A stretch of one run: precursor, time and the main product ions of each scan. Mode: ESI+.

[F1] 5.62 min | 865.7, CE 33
strong (>30%): 829.7 830.7 831.7
medium (5-30%): 832.8
weak (<5%): 663.6 833.8

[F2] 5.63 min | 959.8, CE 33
strong (>30%): 681.6
medium (5-30%): 519.5 682.6 797.8

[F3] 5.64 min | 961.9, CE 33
strong (>30%): 681.5 682.6
medium (5-30%): 683.6 797.8
weak (<5%): 519.6

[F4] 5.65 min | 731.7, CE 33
strong (>30%): 453.4 519.5
medium (5-30%): 454.4 520.5

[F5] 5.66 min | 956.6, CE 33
strong (>30%): 613.7 614.7
medium (5-30%): 335.3 595.6 596.6 757.7

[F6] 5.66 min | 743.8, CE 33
strong (>30%): 465.3 519.5
medium (5-30%): 466.5 520.5

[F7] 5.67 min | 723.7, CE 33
strong (>30%): 467.4 497.5
medium (5-30%): 397.5 468.4 498.4
weak (<5%): 249.1

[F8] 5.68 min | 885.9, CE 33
strong (>30%): 547.4 607.4
medium (5-30%): 548.4 608.5 857.9 859.0
weak (<5%): 575.5 579.5

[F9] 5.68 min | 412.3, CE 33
strong (>30%): 339.0
medium (5-30%): 283.0

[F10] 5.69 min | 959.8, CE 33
strong (>30%): 681.6
medium (5-30%): 519.5 682.6 797.7

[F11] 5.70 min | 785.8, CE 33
strong (>30%): 491.5 535.6
medium (5-30%): 492.5 536.6
weak (<5%): 715.7

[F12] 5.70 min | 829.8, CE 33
strong (>30%): 519.5 551.5
medium (5-30%): 333.4 520.5 552.6 731.6
weak (<5%): 535.4 810.8

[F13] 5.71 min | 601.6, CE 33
strong (>30%): 491.5 583.5
medium (5-30%): 221.2 301.4 375.4 393.5 509.4 520.4 565.6
weak (<5%): 203.2 207.2 286.2 287.3 299.4 367.3 377.4 464.6 584.6

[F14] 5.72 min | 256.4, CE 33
strong (>30%): 88.0 101.9 116.0
medium (5-30%): 83.0 89.0 95.0 97.1 100.0 103.0 110.9 121.0 130.1 135.1 144.1 149.0 158.0 172.2 186.2 200.2 214.2 219.3 237.2 239.2
weak (<5%): 80.9 85.0 107.0 108.9 113.9

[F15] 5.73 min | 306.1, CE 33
strong (>30%): 271.3 289.3
medium (5-30%): 179.2 205.3 215.2 231.2 233.2

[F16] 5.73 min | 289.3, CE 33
strong (>30%): 271.3
medium (5-30%): 149.0 179.3 205.1 215.2 231.3 233.2 261.4
weak (<5%): 95.0 111.0 118.9 133.2 135.1 137.1 147.0 159.0 161.0 163.2 165.1 177.1 187.1 189.1 191.2 201.2 203.2 219.2 229.3 245.2

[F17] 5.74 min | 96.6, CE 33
strong (>30%): 95.9
medium (5-30%): 96.9

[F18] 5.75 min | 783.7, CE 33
strong (>30%): 491.4 533.5
medium (5-30%): 315.2 492.4 505.4 519.5 534.4
weak (<5%): 506.4

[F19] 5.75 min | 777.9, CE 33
strong (>30%): 497.6 521.4
medium (5-30%): 498.5 522.5
weak (<5%): 495.5

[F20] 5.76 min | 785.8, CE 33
strong (>30%): 507.6 519.5
medium (5-30%): 491.4 492.4 505.5 506.7 508.6 520.5 533.4 534.5 715.6
weak (<5%): 493.5

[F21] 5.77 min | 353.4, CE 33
strong (>30%): 217.0 262.2 309.5 321.4 335.6
medium (5-30%): 175.3 185.0 191.0 197.3 201.2 206.4 227.0 240.1 241.4 256.5 269.3 277.2 279.4 280.9 282.5 284.5 292.4 293.1 302.4 317.3 324.9 334.4 336.6

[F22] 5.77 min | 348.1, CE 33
strong (>30%): 331.2

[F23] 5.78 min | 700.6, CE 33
strong (>30%): 357.4 429.4 683.5
medium (5-30%): 375.2 430.3 681.3 682.8
weak (<5%): 269.3 411.6 669.8

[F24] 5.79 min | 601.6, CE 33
strong (>30%): 491.6 583.6
medium (5-30%): 221.1 393.4 509.4 565.6
weak (<5%): 287.3 301.3 367.5 375.4 520.4 584.6

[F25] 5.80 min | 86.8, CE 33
strong (>30%): 86.9
weak (<5%): 85.9

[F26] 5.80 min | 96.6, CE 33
strong (>30%): 95.9
medium (5-30%): 96.9

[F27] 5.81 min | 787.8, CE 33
strong (>30%): 493.4 535.5
medium (5-30%): 491.5 494.5 509.4 519.5 536.5
weak (<5%): 717.7

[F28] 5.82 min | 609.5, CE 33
strong (>30%): 591.5 592.5
medium (5-30%): 531.5 532.5
weak (<5%): 559.4

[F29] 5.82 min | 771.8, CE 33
strong (>30%): 493.5 519.6
medium (5-30%): 494.4 520.5

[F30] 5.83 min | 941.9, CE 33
strong (>30%): 659.6 685.6
medium (5-30%): 497.5 660.6 686.6 779.8
weak (<5%): 405.3 523.6 780.8

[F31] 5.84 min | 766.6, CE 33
strong (>30%): 587.6
medium (5-30%): 335.4 569.6
weak (<5%): 309.4 731.4

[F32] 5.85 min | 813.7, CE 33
strong (>30%): 519.5 535.5
medium (5-30%): 520.5 536.5
weak (<5%): 534.9

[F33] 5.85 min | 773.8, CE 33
strong (>30%): 493.5 494.5 519.4
medium (5-30%): 491.4 492.4 495.5 520.4 521.5 611.5

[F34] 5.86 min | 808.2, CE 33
strong (>30%): 495.4 553.5
medium (5-30%): 335.3 496.5 523.6 525.7 551.4 554.6 609.6 707.7
weak (<5%): 497.5 524.7 526.6 535.5 693.6 708.6 789.0 789.8

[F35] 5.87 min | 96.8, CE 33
strong (>30%): 95.8
medium (5-30%): 96.9

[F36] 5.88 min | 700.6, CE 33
strong (>30%): 357.3 429.4 683.5
medium (5-30%): 358.4 375.2 411.5 430.4 663.7 664.7 681.5 682.5
weak (<5%): 431.0 443.5 537.5 632.8 661.8 669.5

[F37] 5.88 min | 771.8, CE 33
strong (>30%): 491.5 493.5 519.5 521.4
medium (5-30%): 492.6 494.5 520.5 522.5

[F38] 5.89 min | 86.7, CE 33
strong (>30%): 86.9
medium (5-30%): 86.0

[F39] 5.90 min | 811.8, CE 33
strong (>30%): 519.5 533.5
medium (5-30%): 315.4 520.4 534.4

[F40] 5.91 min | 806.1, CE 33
strong (>30%): 521.5 522.4 523.5 524.5
medium (5-30%): 495.5 496.6 525.5 551.5
weak (<5%): 526.6 552.6 786.7

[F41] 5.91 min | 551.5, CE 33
strong (>30%): 429.5 495.6 533.6
medium (5-30%): 171.0 175.2 183.1 197.3 201.3 209.1 211.2 223.2 237.3 259.2 263.2 265.2 267.2 277.3 283.3 317.2 331.4 333.5 345.4 349.4 359.5 411.6 451.6 459.6 477.4

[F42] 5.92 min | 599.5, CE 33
strong (>30%): 411.5 429.5 549.6 567.6 581.8
medium (5-30%): 183.2 191.2 209.1 211.1 221.2 223.2 247.2 249.2 251.2 265.3 277.4 283.2 289.3 291.4 345.4 349.4 361.5 427.4 475.4 493.6 509.5 531.7 581.1

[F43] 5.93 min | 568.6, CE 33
strong (>30%): 338.3 476.4 549.5
medium (5-30%): 171.1 173.2 185.2 187.2 195.2 197.2 199.2 201.2 209.3 211.0 237.3 239.3 263.3 277.3 289.2 323.3 349.4 411.5 412.5 427.6 428.6 429.5 430.5 458.5 550.7

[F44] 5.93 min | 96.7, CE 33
strong (>30%): 96.0
medium (5-30%): 96.9

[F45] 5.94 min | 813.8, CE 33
strong (>30%): 519.6 520.6 533.5 534.5
medium (5-30%): 521.6 535.5
weak (<5%): 315.3

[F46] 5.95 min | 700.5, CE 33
strong (>30%): 683.5
medium (5-30%): 357.3 429.3
weak (<5%): 430.6 681.4

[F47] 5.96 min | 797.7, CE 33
strong (>30%): 519.5
medium (5-30%): 520.6

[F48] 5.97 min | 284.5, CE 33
strong (>30%): 87.8 102.1 116.0 172.1 186.2 200.3 214.3
medium (5-30%): 92.9 95.0 97.0 100.0 103.1 107.0 109.1 111.0 121.1 124.9 130.0 135.0 144.1 158.2 228.3 242.4 247.4 256.3 265.2 267.3
weak (<5%): 122.9

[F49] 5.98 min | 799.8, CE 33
strong (>30%): 519.5 520.5
medium (5-30%): 521.5

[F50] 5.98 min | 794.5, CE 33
strong (>30%): 613.7 614.7
medium (5-30%): 335.5 595.7 596.7 758.5
weak (<5%): 336.5 757.5

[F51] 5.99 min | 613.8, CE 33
strong (>30%): 521.6 595.7
medium (5-30%): 333.5 335.5 337.4 355.3 489.6 503.5 504.6 517.7 522.6 529.6 539.6 540.6 543.6 557.6 577.7 596.8
weak (<5%): 241.4 259.3 317.4 327.3 383.6 443.5 451.6 475.4 515.5 525.5

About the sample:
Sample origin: Nicotiana tabacum
Material: leaf
Strain: White Burley
Method: LC-MS positive ion mode, Thermo LTQ
Data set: M-CMV infected Nicotiana tabacum
